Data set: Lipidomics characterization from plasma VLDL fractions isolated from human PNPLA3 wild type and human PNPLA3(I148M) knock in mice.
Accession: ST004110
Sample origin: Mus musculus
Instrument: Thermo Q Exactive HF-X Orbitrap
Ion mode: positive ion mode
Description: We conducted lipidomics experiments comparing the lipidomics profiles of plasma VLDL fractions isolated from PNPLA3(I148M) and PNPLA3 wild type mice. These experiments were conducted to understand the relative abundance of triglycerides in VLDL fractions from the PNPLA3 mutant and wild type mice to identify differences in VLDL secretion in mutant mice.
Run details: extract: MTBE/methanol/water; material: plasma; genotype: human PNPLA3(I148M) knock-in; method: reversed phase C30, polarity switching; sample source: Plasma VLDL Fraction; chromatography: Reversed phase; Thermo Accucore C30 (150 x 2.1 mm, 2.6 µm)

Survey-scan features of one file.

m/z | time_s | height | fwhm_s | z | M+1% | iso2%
457.305 | 305 | 5.4e5 | 7 | 1 | 31 | 38
408.368 | 307 | 4.7e5 | 81 | - | - | -
364.342 | 314 | 3.3e5 | 24 | 1 | 21 | -
388.254 | 328 | 1.7e5 | 24 | - | - | -
305.157 | 328 | 1.7e5 | 4 | - | - | -
431.384 | 338 | 2.9e5 | 15 | 1 | 30 | -
539.391 | 338 | 1.9e5 | 17 | - | - | -
226.180 | 340 | 6.6e5 | 16 | - | - | -
209.154 | 340 | 2.8e5 | 14 | - | - | -
538.387 | 341 | 6.1e5 | 18 | - | - | -
261.131 | 356 | 3.1e5 | 4 | - | - | -
305.157 | 356 | 2.9e5 | 4 | - | - | -
554.463 | 356 | 1.7e5 | 11 | 1 | 34 | -
510.392 | 359 | 7.4e5 | 12 | 1 | 26 | -
510.437 | 362 | 2.1e5 | 10 | - | - | -
255.106 | 363 | 2.9e5 | 83 | - | - | -
628.195 | 367 | 2.8e5 | 16 | 1 | 63 | 42
466.410 | 367 | 2.0e5 | 11 | - | - | -
317.305 | 367 | 1.9e5 | 9 | - | - | -
339.287 | 368 | 7.6e5 | 9 | 1 | 19 | -
334.331 | 368 | 1.6e5 | 8 | - | - | -
468.345 | 372 | 1.6e5 | 9 | - | - | -
244.191 | 374 | 5.8e5 | 128 | 1 | 14 | -
422.384 | 375 | 1.7e5 | 11 | - | - | -
328.321 | 384 | 4.0e5 | 9 | 1 | 27 | -
415.211 | 391 | 2.0e5 | 21 | - | - | -
430.364 | 392 | 5.1e5 | 17 | 1 | 22 | -
376.319 | 392 | 4.2e5 | 20 | - | - | -
384.347 | 392 | 3.9e5 | 73 | 1 | 24 | -
350.266 | 392 | 3.2e5 | 19 | - | - | -
374.303 | 392 | 2.9e5 | 20 | - | - | -
277.128 | 392 | 1.9e5 | 25 | - | - | -
227.063 | 392 | 1.7e5 | 5 | - | - | -
406.329 | 393 | 7.6e5 | 18 | 1 | 30 | -
230.989 | 393 | 7.4e5 | 5 | - | - | -
474.390 | 393 | 6.5e5 | 17 | 1 | 28 | -
433.305 | 393 | 5.2e5 | 7 | 1 | 20 | 31
352.321 | 393 | 4.7e5 | 33 | 1 | 26 | -
717.614 | 393 | 3.7e5 | 8 | 1 | 47 | -
392.313 | 393 | 3.3e5 | 15 | - | - | -
269.065 | 393 | 3.3e5 | 19 | - | - | -
205.059 | 393 | 3.1e5 | 7 | - | - | -
232.984 | 393 | 3.0e5 | 5 | - | - | -
354.337 | 393 | 3.0e5 | 77 | - | - | -
336.326 | 393 | 2.8e5 | 57 | - | - | -
373.236 | 393 | 2.5e5 | 7 | - | - | -
283.080 | 393 | 2.4e5 | 19 | - | - | -
233.054 | 393 | 2.3e5 | 8 | - | - | -
303.180 | 393 | 2.3e5 | 8 | - | - | -
281.122 | 393 | 2.1e5 | 19 | - | - | -
270.243 | 393 | 2.0e5 | 110 | - | - | -
339.139 | 393 | 2.0e5 | 17 | - | - | -
310.235 | 393 | 1.8e5 | 16 | - | - | -
279.106 | 393 | 1.7e5 | 19 | - | - | -
328.284 | 393 | 1.5e5 | 43 | - | - | -
250.178 | 394 | 6.9e5 | 30 | - | - | -
266.173 | 394 | 3.0e5 | 15 | - | - | -
551.241 | 394 | 2.0e5 | 16 | 1 | 43 | -
739.599 | 394 | 2.3e5 | 14 | 1 | 44 | -
480.426 | 394 | 1.6e5 | 6 | - | - | -
365.136 | 396 | 9.8e5 | 231 | 1 | 22 | -
673.529 | 397 | 1.8e5 | 150 | - | - | -
341.353 | 397 | 1.8e5 | 7 | - | - | -
517.256 | 400 | 2.5e5 | 16 | 1 | 34 | -
443.183 | 400 | 2.2e5 | 21 | - | - | -
459.320 | 401 | 7.5e5 | 5 | 1 | 26 | 40
436.342 | 401 | 3.6e5 | 25 | 1 | 33 | -
479.348 | 401 | 3.2e5 | 25 | 1 | 36 | -
229.199 | 401 | 3.1e5 | 105 | - | - | -
399.251 | 401 | 2.6e5 | 6 | - | - | -
302.305 | 401 | 2.6e5 | 25 | - | - | -
424.282 | 401 | 1.6e5 | 19 | - | - | -
230.989 | 402 | 4.4e5 | 5 | - | - | -
282.279 | 402 | 3.8e5 | 92 | - | - | -
747.683 | 402 | 3.7e5 | 50 | - | - | -
761.693 | 402 | 3.3e5 | 6 | 1 | 52 | -
659.514 | 402 | 3.1e5 | 148 | - | - | -
268.110 | 402 | 2.9e5 | 21 | - | - | -
254.094 | 402 | 2.7e5 | 22 | - | - | -
703.541 | 402 | 2.6e5 | 79 | - | - | -
875.757 | 402 | 2.4e5 | 9 | 1 | 56 | -
271.227 | 402 | 2.3e5 | 69 | - | - | -
436.400 | 402 | 1.6e5 | 8 | - | - | -
614.484 | 403 | 1.0e6 | 245 | - | - | -
672.526 | 403 | 4.6e5 | 202 | - | - | -
786.686 | 403 | 1.9e5 | 15 | - | - | -
644.495 | 404 | 4.7e5 | 264 | 1 | 40 | -
746.563 | 404 | 4.1e5 | 230 | - | - | -
678.471 | 404 | 3.9e5 | 12 | 1 | 48 | -
759.674 | 404 | 3.3e5 | 11 | - | - | -
702.537 | 404 | 5.7e5 | 235 | - | - | -
760.668 | 404 | 2.9e5 | 14 | - | - | -
740.577 | 404 | 2.3e5 | 48 | 1 | 61 | -
552.403 | 406 | 3.4e5 | 13 | 1 | 34 | -
658.510 | 407 | 7.8e5 | 249 | - | - | -
688.521 | 407 | 3.6e5 | 133 | - | - | -
375.347 | 407 | 2.5e5 | 9 | - | - | -
483.409 | 408 | 4.1e5 | 237 | - | - | -
392.373 | 408 | 3.4e5 | 8 | - | - | -
397.329 | 408 | 2.0e5 | 7 | - | - | -
439.383 | 409 | 3.5e5 | 359 | - | - | -
429.240 | 410 | 3.0e5 | 7 | 1 | 29 | -
454.293 | 411 | 5.3e5 | 23 | 1 | 30 | -
803.544 | 411 | 2.8e5 | 9 | 1 | 54 | -
747.566 | 412 | 1.8e5 | 61 | - | - | -
746.676 | 412 | 4.2e5 | 43 | - | - | -
571.461 | 412 | 4.1e5 | 235 | - | - | -
582.494 | 415 | 2.1e5 | 8 | - | - | -
319.284 | 416 | 1.8e5 | 76 | - | - | -
388.342 | 417 | 4.4e5 | 6 | 1 | 28 | -
601.472 | 417 | 2.1e5 | 126 | - | - | -
420.368 | 417 | 1.5e5 | 129 | - | - | -
371.315 | 418 | 7.9e5 | 6 | 1 | 23 | -
425.287 | 418 | 2.0e5 | 46 | - | - | -
578.418 | 420 | 3.4e5 | 10 | 1 | 40 | -
790.590 | 420 | 2.7e5 | 54 | - | - | -
538.468 | 420 | 2.6e5 | 8 | - | - | -
494.442 | 427 | 2.7e5 | 8 | - | - | -
255.106 | 429 | 3.2e5 | 97 | - | - | -
351.330 | 430 | 1.7e5 | 368 | - | - | -
455.373 | 435 | 1.6e5 | 12 | - | - | -
450.415 | 435 | 6.1e5 | 8 | 1 | 26 | -
433.389 | 435 | 3.6e5 | 7 | - | - | -
369.351 | 435 | 1.6e5 | 9 | - | - | -
392.374 | 436 | 1.6e5 | 7 | - | - | -
721.586 | 437 | 7.6e5 | 116 | 1 | 53 | -
344.047 | 438 | 1.5e5 | 284 | - | - | -
699.604 | 439 | 9.8e5 | 114 | 1 | 54 | -
683.609 | 439 | 4.0e5 | 51 | 1 | 58 | -
760.696 | 439 | 1.7e5 | 10 | - | - | -
640.536 | 439 | 1.7e5 | 9 | - | - | -
718.647 | 441 | 9.0e5 | 47 | 1 | 47 | -
665.597 | 441 | 3.8e5 | 44 | 1 | 53 | -
716.631 | 443 | 1.7e5 | 94 | - | - | -
703.215 | 444 | 3.2e5 | 8 | 1 | 60 | 28
596.510 | 444 | 2.0e5 | 10 | 1 | 40 | -
702.214 | 445 | 4.2e5 | 9 | - | - | -
679.636 | 445 | 3.2e5 | 42 | 1 | 43 | -
552.484 | 452 | 3.0e5 | 10 | 1 | 31 | -
508.457 | 459 | 6.0e5 | 10 | 1 | 40 | -
312.326 | 460 | 9.9e5 | 6 | 1 | 24 | -
684.660 | 461 | 1.5e5 | 42 | - | - | -
492.403 | 464 | 1.5e5 | 23 | - | - | -
470.421 | 466 | 2.6e5 | 19 | - | - | -
610.525 | 475 | 1.8e5 | 9 | - | - | -
538.424 | 476 | 3.8e5 | 11 | - | - | -
419.315 | 481 | 1.7e5 | 72 | - | - | -
566.499 | 484 | 4.2e5 | 11 | 1 | 41 | -
437.361 | 485 | 1.7e5 | 165 | - | - | -
496.377 | 488 | 1.7e5 | 7 | - | - | -
202.144 | 492 | 1.6e5 | 269 | - | - | -
360.324 | 495 | 5.0e5 | 99 | 1 | 27 | -
252.181 | 495 | 1.6e5 | 393 | - | - | -
312.326 | 497 | 4.8e5 | 7 | 1 | 21 | -
441.298 | 502 | 2.3e5 | 54 | - | - | -
283.224 | 503 | 2.0e5 | 331 | - | - | -
422.342 | 504 | 6.5e5 | 150 | 1 | 34 | -
294.155 | 504 | 1.7e5 | 73 | - | - | -
729.651 | 504 | 7.9e5 | 21 | 1 | 47 | -
739.573 | 504 | 5.0e5 | 11 | 1 | 43 | -
285.131 | 504 | 4.8e5 | 170 | - | - | -
875.757 | 504 | 3.1e5 | 6 | 1 | 53 | -
709.682 | 504 | 2.4e5 | 14 | 1 | 55 | -
236.187 | 504 | 2.3e5 | 27 | - | - | -
303.180 | 504 | 2.2e5 | 25 | - | - | -
479.348 | 504 | 1.8e5 | 8 | - | - | -
771.673 | 504 | 1.6e5 | 9 | - | - | -
225.065 | 505 | 6.6e5 | 6 | - | - | -
461.336 | 505 | 5.4e5 | 5 | 1 | 29 | 30
436.358 | 505 | 5.2e5 | 168 | - | - | -
215.125 | 505 | 4.1e5 | 431 | - | - | -
759.673 | 505 | 4.1e5 | 7 | 1 | 73 | -
761.692 | 505 | 4.0e5 | 6 | 1 | 57 | -
213.110 | 505 | 2.3e5 | 339 | - | - | -
401.267 | 505 | 2.3e5 | 5 | - | - | -
517.257 | 505 | 2.2e5 | 10 | - | - | -
769.715 | 505 | 2.1e5 | 11 | 1 | 51 | -
785.688 | 505 | 2.0e5 | 6 | - | - | -
230.989 | 505 | 1.9e5 | 4 | - | - | -
773.688 | 505 | 1.8e5 | 5 | - | - | -
492.403 | 505 | 1.7e5 | 12 | - | - | -
453.325 | 505 | 1.6e5 | 265 | - | - | -
751.633 | 506 | 6.5e5 | 9 | 1 | 56 | -
725.688 | 506 | 3.9e5 | 10 | 1 | 51 | -
786.686 | 506 | 2.3e5 | 9 | - | - | -
551.241 | 506 | 1.8e5 | 11 | - | - | -
443.183 | 507 | 1.9e5 | 52 | - | - | -
731.662 | 508 | 2.4e5 | 13 | 1 | 47 | -
624.541 | 509 | 2.4e5 | 11 | - | - | -
277.069 | 509 | 1.6e5 | 24 | - | - | -
356.909 | 513 | 1.6e5 | 49 | - | - | -
776.233 | 517 | 3.2e5 | 8 | 1 | 66 | 64
790.555 | 522 | 1.6e5 | 13 | 1 | 47 | -
606.450 | 524 | 3.1e5 | 12 | 1 | 43 | -
781.577 | 525 | 2.9e5 | 8 | 1 | 51 | -
540.336 | 531 | 2.7e5 | 8 | 1 | 37 | -
760.515 | 531 | 1.9e5 | 5 | - | - | -
498.289 | 532 | 9.4e5 | 6 | 1 | 31 | -
738.534 | 532 | 4.1e5 | 6 | 1 | 44 | -
462.267 | 532 | 3.4e5 | 7 | 1 | 27 | -
580.434 | 536 | 8.7e5 | 10 | 1 | 30 | -
512.504 | 564 | 1.7e5 | 51 | - | - | -
226.951 | 578 | 2.3e5 | 342 | - | - | -
340.357 | 580 | 3.0e5 | 6 | - | - | -
466.535 | 582 | 5.1e5 | 7 | 1 | 46 | -
447.345 | 582 | 2.1e5 | 49 | - | - | -
205.130 | 586 | 4.7e5 | 222 | - | - | -
322.253 | 589 | 2.4e5 | 7 | - | - | -
850.252 | 592 | 2.6e5 | 7 | 1 | 71 | 66
594.450 | 598 | 2.0e5 | 11 | - | - | -
717.556 | 600 | 2.3e5 | 12 | 1 | 33 | -
828.555 | 602 | 2.5e5 | 18 | - | - | -
675.623 | 615 | 1.9e5 | 29 | - | - | -
878.570 | 615 | 3.0e5 | 8 | 1 | 56 | -
674.620 | 617 | 3.8e5 | 36 | - | - | -
639.583 | 617 | 2.3e5 | 17 | - | - | -
637.625 | 621 | 6.1e5 | 38 | - | - | -
395.350 | 621 | 4.0e5 | 97 | - | - | -
681.583 | 621 | 2.0e5 | 41 | - | - | -
675.544 | 623 | 8.3e5 | 11 | 1 | 43 | 12
638.628 | 626 | 2.7e5 | 41 | - | - | -
778.539 | 628 | 8.7e5 | 11 | 1 | 46 | -
772.549 | 628 | 3.8e5 | 9 | 1 | 53 | -
213.098 | 635 | 1.6e5 | 107 | - | - | -
680.579 | 636 | 7.5e5 | 41 | - | - | -
783.593 | 636 | 4.3e5 | 7 | 1 | 41 | -
480.278 | 636 | 2.4e5 | 6 | - | - | -
498.288 | 636 | 1.9e5 | 6 | - | - | -
531.408 | 637 | 5.1e5 | 7 | 1 | 32 | -
705.554 | 637 | 3.1e5 | 8 | 1 | 55 | -
659.604 | 638 | 6.2e5 | 39 | 1 | 37 | -
553.390 | 638 | 3.3e5 | 7 | - | - | -
723.543 | 638 | 1.9e5 | 9 | - | - | -
775.575 | 638 | 1.7e5 | 8 | - | - | -
255.106 | 650 | 4.5e5 | 169 | - | - | -
227.187 | 650 | 2.2e5 | 181 | - | - | -
754.539 | 651 | 8.0e5 | 11 | 1 | 49 | 14
251.150 | 653 | 2.7e5 | 319 | - | - | -
874.558 | 653 | 2.5e5 | 10 | 1 | 59 | -
493.473 | 655 | 5.8e5 | 272 | - | - | -
684.613 | 656 | 3.4e5 | 48 | - | - | -
762.508 | 656 | 1.9e5 | 7 | 1 | 53 | -
705.591 | 657 | 4.3e5 | 47 | 1 | 53 | -
443.334 | 659 | 2.1e5 | 229 | - | - | -
801.599 | 659 | 1.7e5 | 8 | - | - | -
852.552 | 662 | 2.0e5 | 13 | - | - | -
663.640 | 662 | 1.6e5 | 41 | - | - | -
774.565 | 663 | 6.4e5 | 10 | 1 | 58 | 28
727.576 | 664 | 3.3e5 | 11 | 1 | 44 | -
924.271 | 666 | 2.1e5 | 6 | 1 | 88 | 68
290.234 | 668 | 1.5e5 | 274 | - | - | -
900.561 | 669 | 3.2e5 | 8 | 1 | 50 | -
306.272 | 669 | 2.1e5 | 273 | - | - | -
445.367 | 670 | 3.0e5 | 76 | - | - | -
285.167 | 670 | 2.2e5 | 274 | - | - | -
209.140 | 674 | 4.5e5 | 344 | - | - | -
323.183 | 674 | 1.6e5 | 56 | - | - | -
265.166 | 675 | 1.5e5 | 204 | - | - | -
240.115 | 676 | 2.6e5 | 241 | - | - | -
331.112 | 676 | 2.3e5 | 189 | - | - | -
432.281 | 676 | 1.8e5 | 116 | - | - | -
721.586 | 676 | 6.5e5 | 41 | 1 | 49 | -
778.537 | 676 | 5.8e5 | 16 | 1 | 45 | -
788.524 | 676 | 2.6e5 | 9 | 1 | 55 | -
226.191 | 676 | 1.9e5 | 280 | - | - | -
221.140 | 677 | 2.7e5 | 319 | - | - | -
494.476 | 677 | 2.3e5 | 226 | - | - | -
253.202 | 677 | 2.1e5 | 149 | - | - | -
215.150 | 680 | 3.8e5 | 348 | - | - | -
325.198 | 680 | 1.7e5 | 237 | - | - | -
225.135 | 681 | 6.9e5 | 384 | - | - | -
213.160 | 681 | 2.7e5 | 341 | - | - | -
269.172 | 681 | 2.2e5 | 341 | - | - | -
828.552 | 682 | 5.4e5 | 10 | 1 | 47 | -
293.233 | 682 | 2.8e5 | 265 | - | - | -
201.638 | 682 | 2.6e5 | 10 | - | - | -
275.124 | 682 | 2.5e5 | 50 | - | - | -
325.162 | 682 | 2.1e5 | 180 | - | - | -
201.644 | 682 | 2.0e5 | 10 | - | - | -
229.166 | 682 | 1.9e5 | 141 | - | - | -
339.177 | 682 | 1.7e5 | 229 | - | - | -
856.586 | 683 | 4.7e5 | 11 | 1 | 45 | -
279.254 | 683 | 3.7e5 | 269 | - | - | -
276.107 | 683 | 1.8e5 | 255 | - | - | -
311.183 | 683 | 1.7e5 | 187 | - | - | -
257.172 | 683 | 1.6e5 | 221 | - | - | -
237.171 | 684 | 4.2e5 | 333 | - | - | -
734.579 | 684 | 2.3e5 | 7 | 1 | 54 | -
329.193 | 685 | 1.8e5 | 221 | - | - | -
345.188 | 685 | 1.6e5 | 89 | - | - | -
252.145 | 685 | 1.6e5 | 260 | - | - | -
208.119 | 686 | 5.1e5 | 396 | - | - | -
371.277 | 686 | 3.9e5 | 181 | - | - | -
702.536 | 687 | 3.3e5 | 86 | - | - | -
832.584 | 688 | 5.6e5 | 12 | - | - | -
740.579 | 688 | 2.0e5 | 22 | - | - | -
818.570 | 689 | 7.6e5 | 14 | 1 | 58 | 19
277.141 | 689 | 1.9e5 | 111 | - | - | -
253.127 | 690 | 2.7e5 | 244 | - | - | -
215.079 | 690 | 2.2e5 | 298 | - | - | -
859.534 | 691 | 8.5e5 | 7 | 1 | 64 | -
540.536 | 691 | 2.1e5 | 29 | - | - | -
947.598 | 691 | 1.8e5 | 7 | 1 | 67 | -
719.571 | 692 | 9.3e5 | 9 | 1 | 41 | -
745.657 | 692 | 6.4e5 | 17 | - | - | -
881.516 | 692 | 4.5e5 | 8 | 1 | 64 | -
786.684 | 692 | 2.4e5 | 17 | - | - | -
802.536 | 692 | 2.3e5 | 11 | 1 | 47 | -
229.155 | 692 | 1.9e5 | 290 | - | - | -
344.176 | 692 | 1.8e5 | 106 | - | - | -
313.198 | 692 | 1.6e5 | 262 | - | - | -
243.145 | 693 | 2.2e5 | 208 | - | - | -
254.125 | 693 | 2.0e5 | 252 | - | - | -
241.202 | 694 | 3.0e5 | 231 | - | - | -
203.139 | 694 | 2.1e5 | 139 | - | - | -
265.239 | 694 | 1.7e5 | 88 | - | - | -
244.140 | 694 | 1.6e5 | 191 | - | - | -
233.154 | 695 | 1.7e5 | 9 | - | - | -
232.155 | 696 | 1.7e5 | 64 | - | - | -
790.585 | 696 | 1.6e5 | 46 | - | - | -
759.672 | 697 | 2.9e5 | 16 | - | - | -
725.688 | 697 | 1.9e5 | 16 | - | - | -
625.520 | 698 | 7.6e5 | 7 | 1 | 47 | -
885.550 | 698 | 4.2e5 | 8 | 1 | 71 | -
206.103 | 698 | 4.2e5 | 376 | - | - | -
299.182 | 698 | 3.7e5 | 351 | - | - | -
746.659 | 698 | 3.1e5 | 16 | - | - | -
907.531 | 698 | 3.1e5 | 8 | 1 | 47 | -
760.666 | 698 | 2.9e5 | 34 | - | - | -
263.125 | 698 | 2.2e5 | 320 | - | - | -
295.188 | 698 | 2.2e5 | 149 | - | - | -
310.235 | 698 | 1.7e5 | 75 | - | - | -
243.109 | 698 | 1.7e5 | 230 | - | - | -
751.633 | 698 | 1.7e5 | 43 | - | - | -
705.639 | 699 | 3.2e5 | 62 | - | - | -
803.606 | 699 | 2.3e5 | 11 | 1 | 75 | -
308.243 | 699 | 1.6e5 | 79 | - | - | -
333.188 | 699 | 1.6e5 | 104 | - | - | -
341.193 | 700 | 1.8e5 | 118 | - | - | -
224.176 | 700 | 2.2e5 | 214 | - | - | -
764.524 | 700 | 1.7e5 | 8 | 1 | 53 | -
835.534 | 701 | 3.3e5 | 8 | 1 | 43 | -
339.139 | 701 | 1.7e5 | 94 | - | - | -
241.129 | 701 | 1.7e5 | 40 | - | - | -
575.504 | 702 | 5.0e5 | 9 | 1 | 44 | -
214.130 | 702 | 2.5e5 | 215 | - | - | -
857.516 | 703 | 1.6e5 | 7 | - | - | -
303.117 | 704 | 5.5e5 | 262 | - | - | -
521.505 | 704 | 5.1e5 | 182 | - | - | -
267.218 | 704 | 1.9e5 | 72 | - | - | -
213.135 | 705 | 6.1e5 | 471 | - | - | -
234.097 | 705 | 5.4e5 | 423 | - | - | -
505.509 | 705 | 1.9e5 | 116 | - | - | -
279.218 | 706 | 3.2e5 | 341 | - | - | -
241.166 | 706 | 2.6e5 | 341 | - | - | -
211.117 | 707 | 7.8e5 | 266 | - | - | -
211.192 | 707 | 5.0e5 | 342 | - | - | -
235.130 | 707 | 1.9e5 | 261 | - | - | -
878.576 | 708 | 7.0e5 | 8 | 1 | 52 | 16
861.549 | 708 | 1.6e5 | 6 | - | - | -
209.101 | 709 | 5.7e5 | 216 | - | - | -
355.282 | 709 | 4.6e5 | 217 | - | - | -
601.519 | 709 | 2.6e5 | 7 | 1 | 55 | -
243.156 | 709 | 2.3e5 | 152 | - | - | -
341.266 | 709 | 2.2e5 | 191 | - | - | -
232.112 | 709 | 1.8e5 | 304 | - | - | -
202.130 | 710 | 8.0e5 | 539 | - | - | -
362.151 | 710 | 3.0e5 | 362 | - | - | -
281.136 | 710 | 2.6e5 | 359 | - | - | -
219.145 | 710 | 2.1e5 | 220 | - | - | -
333.300 | 711 | 3.0e5 | 346 | - | - | -
255.182 | 711 | 2.0e5 | 275 | - | - | -
237.134 | 711 | 1.9e5 | 256 | - | - | -
305.268 | 712 | 9.8e5 | 403 | - | - | -
217.105 | 713 | 8.0e5 | 223 | - | - | -
253.166 | 713 | 7.4e5 | 356 | - | - | -
399.308 | 713 | 2.5e5 | 148 | - | - | -
327.178 | 713 | 1.6e5 | 73 | - | - | -
223.155 | 714 | 5.5e5 | 344 | - | - | -
239.187 | 715 | 7.1e5 | 328 | - | - | -
207.124 | 715 | 2.5e5 | 346 | - | - | -
248.124 | 715 | 1.6e5 | 217 | - | - | -
902.576 | 715 | 3.1e5 | 10 | 1 | 59 | -
304.249 | 715 | 2.1e5 | 275 | - | - | -
816.591 | 716 | 3.4e5 | 14 | - | - | -
251.112 | 716 | 2.3e5 | 176 | - | - | -
740.523 | 716 | 1.9e5 | 8 | 1 | 55 | -
740.560 | 717 | 1.7e5 | 11 | - | - | -
337.234 | 717 | 1.6e5 | 30 | - | - | -
766.536 | 718 | 1.7e5 | 10 | - | - | -
255.218 | 718 | 1.6e5 | 139 | - | - | -
288.922 | 719 | 2.3e5 | 22 | - | - | -
213.196 | 721 | 2.7e5 | 244 | - | - | -
817.594 | 721 | 1.9e5 | 13 | - | - | -
349.295 | 722 | 8.0e5 | 344 | - | - | -
267.181 | 722 | 2.9e5 | 251 | - | - | -
223.192 | 722 | 2.4e5 | 257 | - | - | -
212.159 | 722 | 2.1e5 | 117 | - | - | -
268.176 | 722 | 1.7e5 | 108 | - | - | -
265.202 | 722 | 1.6e5 | 64 | - | - | -
